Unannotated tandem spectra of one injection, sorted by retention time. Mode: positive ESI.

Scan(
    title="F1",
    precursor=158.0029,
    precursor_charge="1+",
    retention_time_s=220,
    mzs=[55.9351, 72.9376, 74.9380, 78.9975, 90.9480, 97.0079, 106.9921, 107.9506, 115.9641, 117.9595, 125.0025, 128.9507, 135.9452, 146.9611],
    intensities=[24.6, 4.0, 4.6, 20.0, 5.4, 24.0, 100.0, 5.2, 11.1, 7.9, 80.1, 32.5, 15.6, 6.9]
)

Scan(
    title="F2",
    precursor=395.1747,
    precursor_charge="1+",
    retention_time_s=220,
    mzs=[98.0967, 99.0999, 182.1535, 311.1166, 312.1193, 395.1737],
    intensities=[100.0, 3.8, 15.0, 50.8, 4.8, 2.2]
)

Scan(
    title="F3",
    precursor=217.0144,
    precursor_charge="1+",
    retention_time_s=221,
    mzs=[61.0112, 79.0216, 139.0006, 157.0108, 174.9848, 217.0144],
    intensities=[13.2, 3.6, 7.5, 100.0, 5.1, 2.8]
)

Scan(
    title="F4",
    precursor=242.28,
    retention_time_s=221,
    mzs=[65.8904, 84.9602, 113.9637, 142.1588, 180.9841, 181.9972, 184.2057, 186.2213, 190.8727, 200.0072, 208.8829, 231.8999, 236.8779, 242.2837],
    intensities=[0.9, 5.4, 1.1, 12.9, 1.0, 3.7, 3.0, 8.1, 1.7, 2.1, 7.5, 1.1, 3.3, 100.0]
)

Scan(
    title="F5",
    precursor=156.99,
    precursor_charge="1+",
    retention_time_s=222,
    mzs=[53.9398, 74.9380, 78.9975, 92.9484, 97.0079, 106.9922, 110.0715, 113.9637, 115.9642, 116.0052, 125.0025, 126.9555, 133.9502, 133.9746],
    intensities=[3.2, 14.6, 17.1, 4.6, 29.1, 92.8, 2.1, 2.2, 47.7, 2.1, 100.0, 4.9, 2.2, 8.1]
)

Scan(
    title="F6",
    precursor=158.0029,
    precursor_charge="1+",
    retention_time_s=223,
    mzs=[55.9351, 74.9380, 78.9975, 90.9480, 97.0079, 106.9922, 107.9506, 115.9642, 117.9596, 125.0025, 128.9507, 135.9453, 146.9610, 153.9556],
    intensities=[24.7, 4.8, 19.6, 4.9, 24.1, 100.0, 4.7, 11.2, 8.8, 79.6, 30.2, 14.5, 6.6, 4.2]
)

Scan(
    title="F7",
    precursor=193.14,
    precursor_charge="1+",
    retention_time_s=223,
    mzs=[72.0449, 100.0760, 119.0492, 120.0525, 193.1416],
    intensities=[3.9, 7.2, 100.0, 17.5, 12.4]
)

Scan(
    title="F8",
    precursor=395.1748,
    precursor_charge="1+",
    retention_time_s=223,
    mzs=[96.0808, 98.0967, 99.0998, 182.1535, 311.1166, 312.1185],
    intensities=[2.1, 100.0, 3.0, 12.6, 49.1, 3.9]
)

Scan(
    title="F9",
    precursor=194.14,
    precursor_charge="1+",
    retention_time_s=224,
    mzs=[72.0450, 100.0761, 101.0793, 119.0494, 120.0527, 121.0554, 166.9952, 185.0059],
    intensities=[4.0, 6.5, 4.6, 51.8, 100.0, 8.6, 3.7, 2.6]
)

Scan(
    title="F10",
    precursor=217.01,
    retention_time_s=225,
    mzs=[61.0114, 64.9586, 79.0216, 139.0004, 157.0109, 174.9846, 176.9117],
    intensities=[12.4, 6.1, 3.4, 8.8, 100.0, 6.3, 3.3]
)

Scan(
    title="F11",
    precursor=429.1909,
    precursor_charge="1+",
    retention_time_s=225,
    mzs=[123.0442, 139.0388, 147.0439, 151.0387, 163.1115, 165.0546, 177.0538, 233.1172, 234.1191, 259.1321, 263.1273, 277.1430, 385.1613, 411.1802],
    intensities=[100.0, 10.4, 43.3, 11.2, 5.4, 51.1, 6.0, 91.6, 6.4, 13.2, 6.2, 10.9, 15.9, 12.1]
)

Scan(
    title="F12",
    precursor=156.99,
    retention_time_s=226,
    mzs=[53.9398, 61.0113, 74.9381, 78.9976, 92.9485, 97.0080, 106.9922, 110.0715, 113.9638, 115.9643, 125.0026, 126.9555, 133.9504, 133.9747],
    intensities=[2.7, 2.2, 15.2, 19.0, 4.9, 29.9, 91.7, 2.4, 2.3, 52.1, 100.0, 4.3, 2.5, 8.9]
)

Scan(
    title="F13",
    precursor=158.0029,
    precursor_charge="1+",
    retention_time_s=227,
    mzs=[55.9351, 74.9381, 78.9975, 88.9688, 90.9480, 97.0079, 106.9921, 107.9507, 115.9642, 117.9596, 125.0025, 128.9507, 135.9452, 146.9612],
    intensities=[23.1, 4.7, 19.0, 4.6, 5.2, 24.3, 100.0, 4.7, 12.0, 8.0, 82.0, 30.7, 15.2, 7.6]
)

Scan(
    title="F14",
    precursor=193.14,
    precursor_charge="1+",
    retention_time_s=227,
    mzs=[72.0449, 100.0760, 119.0492, 120.0525, 135.0442, 193.1417],
    intensities=[4.0, 7.9, 100.0, 15.2, 2.4, 10.6]
)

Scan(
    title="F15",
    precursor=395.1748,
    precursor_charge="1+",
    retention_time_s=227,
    mzs=[98.0967, 99.1002, 182.1540, 311.1166, 312.1202, 395.1750],
    intensities=[100.0, 5.1, 14.8, 50.6, 4.8, 4.4]
)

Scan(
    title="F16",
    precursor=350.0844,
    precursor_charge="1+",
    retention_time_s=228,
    mzs=[57.0705, 61.0112, 65.8835, 65.8889, 65.8919, 115.9549, 133.1046, 150.9503, 264.8538, 277.0544, 278.0571, 295.0660, 296.0667],
    intensities=[5.1, 19.3, 7.1, 7.2, 6.6, 4.6, 5.6, 9.2, 5.2, 97.9, 5.4, 100.0, 10.5]
)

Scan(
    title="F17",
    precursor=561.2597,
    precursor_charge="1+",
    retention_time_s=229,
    mzs=[65.8895, 65.8929, 108.0807, 144.0806, 195.0649, 196.0686, 208.0761, 240.1013, 349.1900, 500.2313, 531.2107, 535.0497, 545.2247, 561.2590],
    intensities=[1.9, 2.5, 2.4, 3.2, 67.9, 6.4, 2.0, 7.4, 1.8, 5.9, 9.8, 1.7, 3.4, 100.0]
)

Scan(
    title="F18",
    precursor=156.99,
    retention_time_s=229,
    mzs=[53.9397, 72.9376, 74.9380, 78.9975, 92.9484, 97.0079, 106.9922, 110.0716, 115.9642, 125.0025, 126.9555, 133.9745],
    intensities=[2.7, 2.4, 15.5, 16.8, 4.9, 30.1, 92.1, 2.3, 55.3, 100.0, 4.5, 9.6]
)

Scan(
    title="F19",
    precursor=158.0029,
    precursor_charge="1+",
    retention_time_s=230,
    mzs=[55.9350, 74.9380, 78.9974, 88.9688, 90.9480, 97.0079, 106.9921, 107.9506, 115.9642, 117.9596, 125.0025, 128.9507, 135.9452, 146.9611],
    intensities=[22.5, 5.0, 19.7, 4.0, 4.7, 23.9, 100.0, 4.6, 14.8, 9.7, 85.0, 29.6, 14.6, 6.7]
)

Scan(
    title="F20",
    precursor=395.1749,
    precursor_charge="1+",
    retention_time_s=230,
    mzs=[98.0967, 99.1002, 182.1535, 311.1168, 312.1188, 395.1735],
    intensities=[100.0, 2.4, 18.9, 58.6, 2.4, 2.1]
)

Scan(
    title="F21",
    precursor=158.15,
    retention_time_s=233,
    mzs=[55.9351, 57.0705, 78.9975, 90.9480, 97.0079, 102.0916, 106.9921, 107.9506, 117.9596, 125.0025, 128.9507, 135.9452, 146.9611, 158.1537],
    intensities=[25.1, 5.5, 21.0, 5.6, 23.6, 21.4, 100.0, 5.3, 10.4, 83.0, 32.7, 16.1, 7.7, 49.0]
)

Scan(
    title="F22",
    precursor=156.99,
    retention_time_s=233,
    mzs=[53.9398, 57.0705, 74.9380, 78.9975, 92.9484, 97.0079, 102.0916, 106.9921, 110.0715, 113.9637, 115.9642, 125.0025, 126.9554, 133.9745],
    intensities=[2.8, 7.8, 17.2, 18.3, 6.1, 28.6, 31.6, 95.3, 2.4, 2.6, 62.4, 100.0, 4.2, 10.8]
)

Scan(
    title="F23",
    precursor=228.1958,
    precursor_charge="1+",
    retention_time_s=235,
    mzs=[55.0550, 67.0548, 69.0705, 81.0704, 83.0860, 95.0859, 97.0652, 97.1016, 109.1014, 119.0855, 123.1172, 133.1013, 147.1166, 175.1479],
    intensities=[16.6, 29.9, 19.9, 41.4, 42.5, 100.0, 7.9, 22.6, 62.4, 9.7, 9.8, 13.9, 8.7, 25.4]
)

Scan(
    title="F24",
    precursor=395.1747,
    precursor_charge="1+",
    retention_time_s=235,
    mzs=[98.0967, 99.1003, 182.1540, 311.1169, 312.1201],
    intensities=[100.0, 4.0, 15.7, 54.5, 4.2]
)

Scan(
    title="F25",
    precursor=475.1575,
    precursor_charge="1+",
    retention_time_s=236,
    mzs=[50.2242, 64.2251, 64.2289, 74.3056, 76.8165, 89.9412, 96.7669, 98.2066, 225.4026, 233.3743, 246.7117, 322.3704, 401.6239, 475.1568],
    intensities=[1.0, 11.5, 3.6, 1.2, 1.4, 1.2, 2.6, 1.4, 1.2, 1.1, 1.4, 1.3, 1.5, 100.0]
)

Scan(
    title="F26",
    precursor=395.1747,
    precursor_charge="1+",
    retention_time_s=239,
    mzs=[96.0810, 98.0967, 99.1002, 182.1539, 311.1167, 312.1179],
    intensities=[3.4, 100.0, 3.2, 14.1, 53.1, 4.3]
)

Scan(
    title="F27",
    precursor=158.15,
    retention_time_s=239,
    mzs=[55.9351, 78.9975, 88.9688, 90.9480, 97.0079, 102.0916, 106.9921, 107.9506, 117.9596, 125.0025, 128.9507, 135.9452, 146.9612, 158.1537],
    intensities=[24.1, 19.7, 4.5, 5.5, 24.7, 7.9, 100.0, 5.3, 11.7, 84.7, 32.6, 16.3, 7.1, 18.4]
)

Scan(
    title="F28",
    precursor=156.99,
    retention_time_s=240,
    mzs=[53.9397, 74.9380, 78.9975, 92.9484, 97.0079, 102.0916, 106.9921, 110.0714, 113.9638, 115.9641, 125.0025, 126.9555, 130.0077, 133.9745],
    intensities=[3.0, 20.1, 16.4, 5.9, 29.0, 4.8, 94.5, 2.4, 2.2, 66.7, 100.0, 3.9, 2.2, 10.9]
)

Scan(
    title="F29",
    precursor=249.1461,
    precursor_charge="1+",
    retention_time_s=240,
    mzs=[95.0861, 175.1094, 177.0889, 185.9277, 188.9262, 203.8819, 203.9381, 208.9434, 217.1196, 218.1223, 226.9271, 226.9542, 249.1471],
    intensities=[2.0, 9.9, 2.1, 2.3, 3.5, 2.4, 8.2, 8.3, 100.0, 9.0, 6.9, 9.8, 3.8]
)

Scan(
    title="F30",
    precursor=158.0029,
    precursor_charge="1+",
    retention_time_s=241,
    mzs=[55.9351, 74.9380, 78.9975, 90.9480, 97.0079, 102.0916, 106.9922, 107.9506, 115.9642, 117.9596, 125.0025, 128.9507, 135.9453, 146.9612],
    intensities=[21.0, 5.2, 21.0, 4.2, 25.0, 7.0, 100.0, 4.6, 13.8, 10.1, 79.5, 26.9, 14.1, 6.3]
)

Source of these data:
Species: Euphorbiaceae
MS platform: Q-Exactive Plus
Preparation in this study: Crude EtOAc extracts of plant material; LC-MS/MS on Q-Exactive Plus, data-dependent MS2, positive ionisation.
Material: plant crude extract
Method: Q-Exactive Plus, ddMS2, positive mode
Setting: New Caledonia
Extract: ethyl acetate
Data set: New Caledonian Euphorbiaceae part2
MassIVE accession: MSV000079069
